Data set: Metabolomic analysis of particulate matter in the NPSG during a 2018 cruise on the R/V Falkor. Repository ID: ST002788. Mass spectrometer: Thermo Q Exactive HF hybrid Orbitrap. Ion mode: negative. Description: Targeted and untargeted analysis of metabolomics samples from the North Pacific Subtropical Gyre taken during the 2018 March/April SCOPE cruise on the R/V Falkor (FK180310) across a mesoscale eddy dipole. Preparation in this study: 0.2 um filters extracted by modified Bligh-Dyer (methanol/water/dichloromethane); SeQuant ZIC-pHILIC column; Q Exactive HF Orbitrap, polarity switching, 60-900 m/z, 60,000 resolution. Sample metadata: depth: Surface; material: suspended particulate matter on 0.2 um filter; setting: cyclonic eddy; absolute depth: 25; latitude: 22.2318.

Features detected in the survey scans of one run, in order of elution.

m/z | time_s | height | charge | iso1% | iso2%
166.061 | 1064 | 1.6e5 | - | - | -
139.050 | 1064 | 1.6e5 | - | - | -
72.008 | 1064 | 1.5e5 | - | - | -
61.027 | 1065 | 2.7e5 | - | - | -
60.974 | 1065 | 1.7e5 | - | - | -
80.011 | 1065 | 1.4e5 | - | - | -
94.913 | 1065 | 1.3e5 | - | - | -
128.034 | 1065 | 9.0e4 | - | - | -
130.040 | 1066 | 4.4e5 | - | - | -
149.054 | 1066 | 9.7e4 | - | - | -
213.149 | 1066 | 9.7e4 | - | - | -
118.040 | 1067 | 6.0e5 | - | - | -
178.062 | 1067 | 1.4e5 | - | - | -
60.979 | 1067 | 1.3e5 | - | - | -
92.049 | 1067 | 8.9e4 | - | - | -
134.960 | 1068 | 1.1e5 | - | - | -
213.073 | 1069 | 9.8e4 | - | - | -
207.953 | 1069 | 8.6e4 | - | - | -
348.870 | 1070 | 1.2e5 | - | - | -
103.039 | 1070 | 9.5e4 | - | - | -
87.019 | 1070 | 9.3e4 | - | - | -
61.027 | 1071 | 2.3e5 | - | - | -
129.018 | 1071 | 1.0e5 | - | - | -
60.974 | 1073 | 1.8e5 | - | - | -
171.138 | 1073 | 1.5e5 | - | - | -
178.062 | 1075 | 1.2e5 | - | - | -
61.009 | 1075 | 1.6e5 | - | - | -
256.947 | 1075 | 1.2e5 | - | - | -
118.040 | 1076 | 6.1e5 | - | - | -
190.073 | 1076 | 2.5e5 | - | - | -
61.036 | 1076 | 2.1e5 | - | - | -
191.057 | 1076 | 1.2e5 | - | - | -
228.089 | 1076 | 9.8e4 | - | - | -
151.051 | 1076 | 8.6e4 | - | - | -
60.870 | 1077 | 6.0e5 | - | - | -
61.003 | 1077 | 2.3e5 | - | - | -
134.071 | 1077 | 1.6e5 | - | - | -
69.008 | 1077 | 1.5e5 | - | - | -
140.046 | 1077 | 1.3e5 | - | - | -
110.043 | 1077 | 1.0e5 | - | - | -
158.046 | 1077 | 1.0e5 | - | - | -
134.981 | 1078 | 5.0e5 | - | - | -
67.029 | 1078 | 1.2e5 | - | - | -
243.124 | 1078 | 1.1e5 | - | - | -
107.037 | 1078 | 9.6e4 | - | - | -
60.980 | 1079 | 2.5e5 | - | - | -
61.010 | 1079 | 1.6e5 | - | - | -
128.034 | 1080 | 8.6e4 | - | - | -
94.963 | 1081 | 1.3e5 | - | - | -
163.062 | 1082 | 5.1e5 | - | - | -
152.046 | 1082 | 2.2e5 | - | - | -
202.073 | 1082 | 2.1e5 | - | - | -
161.046 | 1082 | 1.9e5 | - | - | -
135.055 | 1082 | 1.7e5 | - | - | -
166.061 | 1082 | 1.5e5 | - | - | -
123.019 | 1082 | 1.4e5 | - | - | -
127.050 | 1082 | 1.3e5 | - | - | -
184.062 | 1082 | 1.2e5 | - | - | -
100.003 | 1082 | 1.1e5 | - | - | -
164.082 | 1082 | 1.1e5 | - | - | -
131.035 | 1083 | 5.3e5 | - | - | -
171.067 | 1083 | 5.0e5 | - | - | -
159.067 | 1083 | 3.9e5 | - | - | -
133.051 | 1083 | 3.6e5 | - | - | -
164.046 | 1083 | 1.4e5 | - | - | -
174.067 | 1083 | 1.2e5 | - | - | -
225.089 | 1083 | 9.6e4 | - | - | -
61.004 | 1084 | 1.3e5 | - | - | -
83.993 | 1085 | 1.2e5 | - | - | -
284.268 | 1086 | 9.0e4 | - | - | -
60.870 | 1088 | 5.9e5 | - | - | -
61.009 | 1088 | 1.3e5 | - | - | -
117.003 | 1088 | 1.1e5 | - | - | -
219.088 | 1088 | 1.1e5 | - | - | -
97.065 | 1088 | 8.7e4 | - | - | -
130.040 | 1089 | 5.8e5 | - | - | -
157.051 | 1089 | 5.4e5 | - | - | -
89.013 | 1089 | 1.6e5 | - | - | -
184.007 | 1089 | 9.7e4 | - | - | -
100.039 | 1090 | 1.3e5 | - | - | -
166.054 | 1090 | 1.3e5 | - | - | -
114.935 | 1091 | 2.4e5 | - | - | -
348.870 | 1091 | 8.4e4 | - | - | -
256.236 | 1092 | 1.3e5 | - | - | -
61.027 | 1094 | 2.6e5 | - | - | -
72.992 | 1095 | 1.5e5 | - | - | -
98.035 | 1095 | 1.5e5 | - | - | -
193.073 | 1095 | 1.5e5 | - | - | -
60.870 | 1096 | 4.6e5 | - | - | -
198.956 | 1096 | 1.3e5 | - | - | -
90.009 | 1097 | 3.3e5 | - | - | -
133.059 | 1097 | 1.6e5 | - | - | -
228.089 | 1097 | 1.1e5 | - | - | -
118.040 | 1097 | 4.9e5 | - | - | -
175.062 | 1097 | 3.6e5 | - | - | -
189.078 | 1097 | 3.5e5 | - | - | -
162.067 | 1097 | 3.2e5 | - | - | -
187.062 | 1097 | 2.6e5 | - | - | -
64.000 | 1097 | 1.4e5 | - | - | -
151.050 | 1097 | 1.2e5 | - | - | -
66.009 | 1098 | 7.0e5 | - | - | -
134.035 | 1098 | 6.6e5 | - | - | -
107.024 | 1098 | 5.8e5 | - | - | -
95.024 | 1098 | 5.0e5 | - | - | -
108.019 | 1098 | 5.0e5 | - | - | -
65.997 | 1098 | 4.9e5 | - | - | -
124.051 | 1098 | 4.1e5 | - | - | -
110.035 | 1098 | 4.0e5 | - | - | -
125.035 | 1098 | 3.9e5 | - | - | -
149.046 | 1098 | 3.8e5 | - | - | -
138.066 | 1098 | 3.1e5 | - | - | -
69.008 | 1098 | 3.1e5 | - | - | -
67.029 | 1098 | 2.8e5 | - | - | -
140.046 | 1098 | 2.4e5 | - | - | -
164.046 | 1098 | 2.1e5 | - | - | -
113.035 | 1098 | 2.0e5 | - | - | -
227.408 | 1098 | 1.8e5 | - | - | -
84.008 | 1098 | 1.7e5 | - | - | -
178.062 | 1098 | 1.6e5 | - | - | -
94.029 | 1098 | 1.6e5 | - | - | -
127.050 | 1098 | 1.5e5 | - | - | -
112.039 | 1098 | 1.3e5 | - | - | -
171.102 | 1098 | 1.3e5 | - | - | -
200.058 | 1098 | 1.2e5 | - | - | -
135.030 | 1098 | 1.1e5 | - | - | -
191.093 | 1098 | 9.7e4 | - | - | -
203.093 | 1100 | 1.4e5 | - | - | -
100.003 | 1100 | 1.3e5 | - | - | -
93.008 | 1101 | 3.2e5 | - | - | -
152.046 | 1101 | 2.1e5 | - | - | -
150.030 | 1101 | 1.7e5 | - | - | -
138.030 | 1101 | 1.4e5 | - | - | -
84.019 | 1101 | 1.2e5 | - | - | -
110.024 | 1101 | 1.1e5 | - | - | -
156.056 | 1101 | 1.0e5 | - | - | -
191.057 | 1101 | 9.5e4 | - | - | -
213.089 | 1101 | 9.0e4 | - | - | -
147.030 | 1101 | 8.3e4 | - | - | -
107.043 | 1102 | 3.2e5 | - | - | -
120.019 | 1102 | 1.6e5 | - | - | -
210.078 | 1102 | 1.2e5 | - | - | -
272.925 | 1102 | 1.1e5 | - | - | -
174.078 | 1102 | 9.4e4 | - | - | -
61.027 | 1104 | 2.1e5 | - | - | -
115.075 | 1105 | 3.4e5 | - | - | -
96.911 | 1105 | 1.6e5 | - | - | -
61.002 | 1106 | 4.8e5 | - | - | -
76.003 | 1106 | 2.2e5 | - | - | -
216.089 | 1106 | 2.2e5 | - | - | -
123.019 | 1106 | 1.5e5 | - | - | -
174.067 | 1106 | 1.3e5 | - | - | -
133.059 | 1106 | 1.2e5 | - | - | -
289.130 | 1106 | 1.1e5 | - | - | -
61.027 | 1107 | 2.6e5 | - | - | -
227.411 | 1107 | 1.7e5 | - | - | -
158.007 | 1107 | 1.5e5 | - | - | -
128.034 | 1107 | 1.0e5 | - | - | -
160.979 | 1107 | 1.0e5 | - | - | -
94.963 | 1108 | 1.5e5 | - | - | -
94.992 | 1108 | 1.3e5 | - | - | -
134.960 | 1108 | 1.1e5 | - | - | -
133.984 | 1109 | 4.2e5 | - | - | -
171.138 | 1109 | 1.3e5 | - | - | -
116.933 | 1109 | 1.1e5 | - | - | -
114.985 | 1110 | 8.4e4 | - | - | -
188.954 | 1113 | 9.6e4 | - | - | -
348.870 | 1114 | 1.2e5 | - | - | -
61.027 | 1115 | 2.2e5 | - | - | -
61.003 | 1119 | 3.0e5 | - | - | -
114.985 | 1122 | 8.7e4 | - | - | -
174.067 | 1123 | 1.2e5 | - | - | -
103.039 | 1123 | 1.0e5 | - | - | -
83.993 | 1123 | 9.7e4 | - | - | -
119.060 | 1123 | 9.1e4 | - | - | -
147.029 | 1123 | 9.0e4 | - | - | -
227.408 | 1124 | 2.0e5 | - | - | -
256.947 | 1124 | 1.3e5 | - | - | -
122.035 | 1125 | 6.1e5 | - | - | -
161.046 | 1125 | 2.5e5 | - | - | -
216.089 | 1125 | 1.7e5 | - | - | -
152.046 | 1125 | 1.3e5 | - | - | -
108.039 | 1125 | 1.1e5 | - | - | -
203.093 | 1125 | 9.9e4 | - | - | -
135.055 | 1125 | 9.4e4 | - | - | -
117.003 | 1125 | 8.9e4 | - | - | -
60.978 | 1126 | 1.5e5 | - | - | -
128.034 | 1126 | 1.3e5 | - | - | -
157.086 | 1126 | 9.9e4 | - | - | -
61.027 | 1127 | 2.5e5 | - | - | -
107.037 | 1127 | 1.1e5 | - | - | -
60.870 | 1128 | 4.8e5 | - | - | -
115.039 | 1129 | 3.3e5 | - | - | -
72.008 | 1129 | 1.1e5 | - | - | -
215.093 | 1130 | 1.6e5 | - | - | -
110.024 | 1130 | 1.0e5 | - | - | -
61.010 | 1130 | 1.7e5 | - | - | -
256.236 | 1130 | 1.6e5 | - | - | -
160.979 | 1130 | 9.9e4 | - | - | -
116.019 | 1130 | 9.3e4 | - | - | -
213.149 | 1131 | 1.4e5 | - | - | -
